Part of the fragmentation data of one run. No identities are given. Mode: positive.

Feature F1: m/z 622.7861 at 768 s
Top	511.694,520.733,521.722,536.719,620.880
High	259.049,496.680,604.768,606.817,620.602

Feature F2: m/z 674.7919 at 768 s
Top	674.793
High	208.158,494.695,500.892,671.799,672.825
Mid	143.122,161.119,671.575,672.683

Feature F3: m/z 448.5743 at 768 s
Top	75.907,123.958,124.117,125.109,333.383,400.483,403.397
High	137.130,261.159,376.354

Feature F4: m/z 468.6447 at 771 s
Top	466.663
Mid	166.137,202.906,219.086,333.336,355.350,387.310,431.367,459.148,465.663

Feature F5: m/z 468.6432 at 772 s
Top	466.663
Mid	124.117,150.817,171.096,199.847,343.315,399.406,465.739,465.774,466.788

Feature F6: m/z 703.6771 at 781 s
Top	184.099
High	166.122,185.103
Mid	125.016,133.107,184.137,347.325,644.669,645.684,701.663

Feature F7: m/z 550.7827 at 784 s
Top	550.782
High	464.652,510.711,520.738
Mid	96.117,274.256,495.714,508.690,511.701,548.744

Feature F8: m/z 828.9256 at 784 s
Top	184.124
High	494.712,630.791,648.817
Mid	522.739,628.785,631.800,649.810,810.928,825.893

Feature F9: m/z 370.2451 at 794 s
Top	124.087
High	148.082,186.907,230.134,231.129
Mid	125.085,165.117,189.111,268.303,271.168

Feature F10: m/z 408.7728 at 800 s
Top	124.999,184.071,331.214,332.227,335.172,337.202
High	201.024,250.937,313.205,355.190

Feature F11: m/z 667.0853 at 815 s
Top	622.033
High	474.154,530.838,623.031,623.124
Mid	214.911,466.184,480.447,490.956,550.906

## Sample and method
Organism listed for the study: Pseudomonas aeruginosa group
MS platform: maXis
Material: sputum culture in artificial CF medium
Setting: pH 85
Project: WinCF pH Experiments
Accession: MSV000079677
